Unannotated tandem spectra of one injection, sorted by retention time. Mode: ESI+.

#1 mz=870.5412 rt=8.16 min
mz,intensity
133.105,9
142.963,10
172.073,9
184.075,100
185.097,10
200.999,8
305.177,8
395.235,8
422.132,8
477.186,8
566.867,8
856.480,8
867.515,10
870.545,13

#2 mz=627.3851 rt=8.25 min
mz,intensity
136.092,15
181.117,14
195.099,23
203.071,14
232.934,17
259.094,53
263.126,17
269.129,13
305.292,14
319.144,22
321.240,16
331.226,100
332.226,21
335.210,13

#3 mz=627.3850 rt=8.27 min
mz,intensity
133.082,5
195.105,14
221.113,9
257.156,6
259.095,100
260.099,16
263.126,35
277.106,9
316.162,8
321.134,6
331.223,40
333.216,6
335.223,6
547.439,5

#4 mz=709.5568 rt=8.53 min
mz,intensity
184.073,11
235.101,6
251.094,7
260.790,6
348.893,7
351.248,22
351.282,9
353.264,100
354.268,17
355.268,14
379.279,79
380.285,19
403.304,8
523.319,7

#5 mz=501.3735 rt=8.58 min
mz,intensity
121.019,7
142.942,6
157.088,8
163.040,6
169.057,6
179.034,6
187.096,6
193.197,6
205.192,7
211.103,6
222.042,6
331.219,6
443.260,6
501.373,100

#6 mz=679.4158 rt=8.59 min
mz,intensity
95.020,2
95.059,3
180.107,3
184.077,4
219.175,4
269.131,2
283.079,2
321.238,3
337.182,3
365.144,4
365.262,2
378.668,3
677.405,4
679.416,100

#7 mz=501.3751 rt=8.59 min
mz,intensity
107.845,7
125.033,11
133.091,7
142.951,9
181.095,8
205.044,9
205.785,8
208.124,7
241.072,10
297.050,7
355.999,10
383.332,7
499.385,7
501.376,100

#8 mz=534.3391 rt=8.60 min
mz,intensity
135.096,8
197.895,10
217.997,12
225.071,8
261.038,10
281.296,9
317.168,9
327.248,9
405.285,9
422.217,24
488.148,10
527.009,9
531.383,11
534.338,100

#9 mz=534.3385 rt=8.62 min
mz,intensity
167.072,6
181.047,6
215.098,6
222.113,8
327.173,6
348.192,7
374.337,6
401.178,6
422.215,34
423.218,8
478.275,6
531.381,7
532.413,6
534.338,100

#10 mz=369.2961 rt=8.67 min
mz,intensity
109.109,17
121.101,12
124.097,14
131.068,12
133.110,13
149.134,12
187.099,14
193.106,12
205.195,15
213.112,12
324.327,47
325.329,14
351.326,14
369.296,100

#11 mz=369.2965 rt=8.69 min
mz,intensity
105.076,15
107.089,15
133.103,12
183.191,12
200.124,11
205.030,11
214.993,15
241.120,12
268.264,12
281.236,12
324.320,14
325.313,11
327.236,12
369.298,100

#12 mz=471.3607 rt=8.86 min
mz,intensity
109.106,17
124.117,13
134.114,14
157.078,15
162.102,13
163.111,18
223.101,18
225.118,14
237.151,12
250.012,13
299.140,16
342.304,12
383.176,13
471.362,100

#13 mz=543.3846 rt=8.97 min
mz,intensity
111.925,14
162.911,16
195.102,14
198.088,13
226.143,11
257.109,13
279.157,13
284.131,16
314.209,13
335.254,14
341.239,14
459.298,14
525.432,14
543.387,100

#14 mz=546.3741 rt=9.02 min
mz,intensity
151.078,16
153.056,9
179.071,15
189.051,11
209.080,13
225.076,20
250.189,10
322.128,17
335.273,10
416.228,14
416.253,10
434.255,28
451.260,10
546.374,100

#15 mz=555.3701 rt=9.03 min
mz,intensity
113.068,10
133.103,8
138.126,11
151.080,13
187.076,34
205.082,8
215.111,9
228.105,8
263.126,17
275.137,9
299.223,12
301.209,100
302.215,31
553.354,9

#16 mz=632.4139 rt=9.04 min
mz,intensity
182.796,9
213.112,9
233.195,9
234.150,8
301.210,11
335.226,9
458.256,11
460.265,14
520.286,16
571.390,8
572.392,14
629.415,8
630.389,12
632.409,100

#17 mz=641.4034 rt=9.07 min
mz,intensity
178.176,9
215.105,15
222.084,10
251.138,10
259.100,15
263.126,21
273.111,100
274.116,20
277.136,12
291.115,10
292.118,10
334.214,11
359.146,22
416.207,11

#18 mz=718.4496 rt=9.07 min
mz,intensity
87.050,8
184.078,21
212.106,13
260.166,10
317.222,10
337.163,18
338.160,10
377.302,10
546.313,13
598.401,9
658.432,12
659.432,13
715.443,10
718.449,100

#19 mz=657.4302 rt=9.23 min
mz,intensity
215.103,31
247.134,24
261.153,13
290.200,13
321.186,13
337.159,100
350.975,13
375.177,30
401.758,13
403.209,17
404.203,15
405.225,23
432.253,20
489.332,17

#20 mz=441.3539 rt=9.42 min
mz,intensity
101.065,11
197.140,12
203.068,12
259.072,11
272.048,10
298.233,10
328.190,11
341.756,12
353.139,12
358.143,13
373.798,11
395.330,11
439.501,12
441.352,100

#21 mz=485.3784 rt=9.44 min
mz,intensity
96.097,12
109.108,10
139.116,10
159.125,10
175.103,10
191.150,9
198.166,11
271.128,10
301.290,10
342.235,9
371.293,10
377.192,9
381.354,9
485.379,100

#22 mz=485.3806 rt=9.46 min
mz,intensity
124.097,11
178.992,12
179.146,14
197.094,17
279.270,11
313.161,11
319.194,11
373.151,12
375.254,11
402.238,12
436.491,17
465.278,10
483.365,14
485.381,100

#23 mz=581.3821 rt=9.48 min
mz,intensity
97.103,10
149.069,10
195.101,17
215.106,100
216.109,14
233.115,14
243.142,10
263.125,17
390.441,12
408.393,10
455.324,10
467.270,10
468.271,11
579.346,15

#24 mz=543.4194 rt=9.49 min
mz,intensity
99.091,14
99.127,14
156.071,14
185.082,13
239.998,14
256.065,15
258.134,14
273.957,17
378.333,15
406.295,15
427.221,15
435.245,16
482.382,22
543.424,100

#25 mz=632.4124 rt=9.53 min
mz,intensity
87.052,13
202.128,14
231.138,12
251.090,14
259.138,12
277.220,13
293.178,13
297.904,14
308.147,18
426.998,14
572.388,28
608.663,15
630.399,19
632.411,100

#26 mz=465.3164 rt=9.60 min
mz,intensity
79.062,17
90.988,16
110.082,20
141.060,14
165.064,17
166.105,17
237.179,16
291.166,13
353.202,16
405.287,14
423.332,13
425.332,14
463.303,41
465.315,100

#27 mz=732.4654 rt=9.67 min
mz,intensity
87.048,9
184.076,100
227.946,10
263.124,10
288.161,12
306.171,15
346.161,9
367.178,14
439.782,9
506.022,9
672.441,18
673.432,9
730.448,19
732.466,83

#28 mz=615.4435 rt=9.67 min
mz,intensity
87.050,18
133.096,12
215.108,21
227.206,12
228.054,12
270.913,12
279.122,11
319.283,11
339.250,12
355.246,11
371.160,11
381.316,12
495.347,12
615.441,100

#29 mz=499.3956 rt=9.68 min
mz,intensity
93.079,11
99.054,12
151.115,13
154.100,11
179.108,12
184.890,11
189.163,12
203.179,11
243.174,11
297.133,14
329.252,11
357.186,10
457.277,11
499.396,100

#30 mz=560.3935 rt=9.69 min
mz,intensity
177.093,16
177.132,12
178.137,9
179.070,11
181.121,9
197.080,9
233.192,47
234.193,19
236.127,21
249.189,13
448.268,48
449.277,14
500.371,12
560.391,100

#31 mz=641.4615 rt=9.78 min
mz,intensity
180.104,27
190.163,23
216.138,37
262.146,47
280.155,99
281.149,25
298.164,67
299.170,24
302.205,27
472.267,25
477.315,100
478.316,58
584.390,24
639.427,37

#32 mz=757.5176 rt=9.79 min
mz,intensity
117.102,28
175.133,28
184.077,100
186.129,20
215.157,13
244.164,25
273.194,18
306.171,16
352.273,13
362.160,12
409.759,12
560.382,19
755.527,22
757.517,55

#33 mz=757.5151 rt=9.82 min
mz,intensity
157.108,20
169.116,13
175.135,18
184.076,100
233.174,16
244.167,22
285.110,14
389.282,18
477.319,16
505.336,13
613.472,14
740.511,14
755.442,13
757.525,27

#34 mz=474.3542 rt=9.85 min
mz,intensity
137.063,4
151.079,4
155.073,4
171.064,4
197.082,5
197.113,4
205.095,4
250.101,7
362.228,25
363.235,19
365.191,10
413.273,4
471.333,4
474.354,100

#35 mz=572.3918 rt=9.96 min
mz,intensity
121.074,18
202.127,29
230.122,26
247.255,17
248.128,33
263.098,16
266.142,20
304.310,16
348.149,22
400.238,18
460.270,32
512.371,17
569.421,24
572.394,100

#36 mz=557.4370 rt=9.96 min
mz,intensity
129.082,8
146.049,8
149.062,7
161.100,9
187.119,8
234.125,8
236.156,8
336.144,7
336.210,10
391.285,13
446.250,10
498.356,12
555.427,12
557.435,100

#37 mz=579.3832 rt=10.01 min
mz,intensity
107.089,13
134.040,12
156.963,12
165.099,12
184.077,12
213.111,14
296.307,11
372.178,13
465.237,13
467.255,13
468.277,13
576.377,13
577.370,29
579.385,100

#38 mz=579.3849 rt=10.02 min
mz,intensity
193.089,16
200.065,10
217.080,10
230.142,11
261.157,11
271.164,10
283.140,11
287.239,10
287.262,12
413.268,11
465.253,11
467.262,11
577.371,39
579.384,100

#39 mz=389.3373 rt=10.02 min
mz,intensity
91.063,10
135.085,8
149.028,100
149.132,8
150.038,10
167.034,7
180.919,7
187.153,8
194.171,9
318.200,8
341.188,8
387.187,16
387.337,8
389.337,17

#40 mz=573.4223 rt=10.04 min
mz,intensity
177.092,20
195.074,19
197.080,25
269.194,18
291.069,19
331.231,26
349.179,28
359.232,23
377.236,29
443.286,28
461.298,50
462.299,19
571.364,20
573.422,100

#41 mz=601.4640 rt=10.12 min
mz,intensity
107.976,8
133.080,12
177.111,9
192.155,8
208.127,9
284.815,9
319.127,8
364.242,9
393.957,8
406.147,10
421.260,8
431.290,8
598.507,10
601.465,100

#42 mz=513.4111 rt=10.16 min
mz,intensity
99.093,7
133.108,6
143.978,5
191.904,5
209.115,5
269.847,5
327.295,5
371.160,6
378.302,5
402.896,6
424.792,7
471.451,5
511.391,8
513.410,100

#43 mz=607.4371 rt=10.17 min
mz,intensity
101.032,16
119.089,25
124.082,16
217.125,23
276.160,34
283.316,22
295.193,17
304.155,18
313.202,18
322.166,100
323.165,44
547.422,16
605.389,21
607.441,31

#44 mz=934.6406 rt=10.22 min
mz,intensity
415.172,50
471.234,40
472.240,51
527.295,100
528.303,34
581.230,61
637.299,38
639.409,36
640.442,24
693.363,48
694.366,25
731.425,23
749.420,70
750.426,43

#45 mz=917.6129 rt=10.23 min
mz,intensity
415.174,57
471.237,60
472.236,23
527.299,100
528.302,40
563.226,28
581.233,46
582.234,37
583.357,24
619.285,27
637.299,44
638.317,27
693.355,53
731.419,41

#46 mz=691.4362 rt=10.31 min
mz,intensity
223.095,12
301.189,12
352.175,14
362.191,11
516.068,13
518.750,12
576.358,18
577.347,19
578.344,11
629.447,16
688.472,100
688.740,12
689.477,77
691.438,99

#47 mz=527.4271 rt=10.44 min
mz,intensity
111.092,9
163.147,10
168.094,12
188.911,8
247.905,8
254.153,9
281.069,9
294.138,8
371.240,8
387.277,9
524.827,8
525.404,9
525.856,9
527.427,100

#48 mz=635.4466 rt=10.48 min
mz,intensity
164.092,15
165.928,16
177.166,16
267.250,16
268.294,15
278.194,14
291.230,15
385.272,16
452.785,15
483.520,14
521.308,20
523.319,29
633.427,100
635.452,84

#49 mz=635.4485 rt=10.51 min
mz,intensity
124.093,14
209.166,14
284.818,14
348.920,14
359.334,16
409.183,15
464.969,15
505.323,17
521.315,21
523.323,38
554.358,14
633.431,94
633.506,14
635.447,100

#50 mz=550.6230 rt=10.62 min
mz,intensity
167.052,16
184.895,13
188.903,13
208.027,13
213.007,13
237.109,16
265.175,17
303.142,13
383.302,15
436.340,16
481.356,14
547.463,15
548.425,19
550.622,100

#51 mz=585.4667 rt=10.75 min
mz,intensity
162.999,11
172.987,12
179.078,12
207.112,12
279.904,13
299.316,15
355.128,12
362.278,12
371.165,11
376.697,13
427.182,11
559.888,11
583.443,13
585.468,100

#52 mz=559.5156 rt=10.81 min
mz,intensity
95.069,5
117.095,5
140.073,6
203.924,6
231.840,5
293.168,5
354.983,5
362.828,5
377.335,6
396.272,5
491.408,6
556.423,6
557.456,8
559.513,100

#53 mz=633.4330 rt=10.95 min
mz,intensity
134.064,17
167.075,15
167.927,16
176.025,16
223.066,20
226.957,26
255.115,20
377.216,16
521.302,36
527.481,16
577.357,22
631.438,19
631.477,18
633.428,100

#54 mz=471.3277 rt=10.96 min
mz,intensity
80.957,16
102.981,12
111.852,16
120.085,14
130.105,12
149.086,14
196.112,14
215.151,13
216.927,15
246.880,14
284.822,13
469.328,18
469.368,20
471.330,100

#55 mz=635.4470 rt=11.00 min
mz,intensity
64.978,12
176.104,13
176.141,12
218.928,13
262.221,12
271.246,12
276.886,12
324.267,12
331.342,12
521.305,29
522.318,18
523.322,14
633.430,100
635.448,97

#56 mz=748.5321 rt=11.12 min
mz,intensity
93.079,15
223.889,12
296.904,11
305.275,11
313.196,11
442.278,15
443.190,13
494.163,12
554.411,22
638.129,11
688.519,17
745.141,11
745.512,12
748.533,100

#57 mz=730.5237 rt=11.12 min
mz,intensity
158.129,13
206.139,16
255.090,12
257.101,13
302.205,15
331.133,13
334.851,13
501.748,14
534.843,13
686.432,35
728.004,13
728.518,17
728.731,13
730.526,100

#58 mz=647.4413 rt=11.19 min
mz,intensity
123.049,26
158.819,22
193.047,18
211.060,19
264.266,21
286.148,26
304.154,29
305.158,23
322.171,20
475.292,16
490.341,18
535.325,22
645.475,18
647.438,100

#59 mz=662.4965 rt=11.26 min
mz,intensity
70.956,12
80.961,13
87.055,13
163.008,11
184.074,13
247.064,11
342.758,13
408.252,13
429.273,16
550.373,21
582.781,13
612.417,12
660.487,11
662.494,100

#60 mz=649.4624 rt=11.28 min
mz,intensity
213.077,16
264.263,10
280.157,9
286.141,12
361.689,9
389.306,9
510.274,11
535.325,18
537.334,20
539.338,10
579.742,10
646.344,10
647.444,64
649.464,100

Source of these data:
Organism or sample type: Mus musculus
MS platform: maXis
Preparation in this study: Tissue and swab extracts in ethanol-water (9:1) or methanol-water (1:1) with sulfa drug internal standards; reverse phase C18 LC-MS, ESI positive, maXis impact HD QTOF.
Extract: ethanol-water (9:1)
Sex: female
Method: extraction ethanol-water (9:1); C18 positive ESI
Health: healthy
Genotype: germ free
Title: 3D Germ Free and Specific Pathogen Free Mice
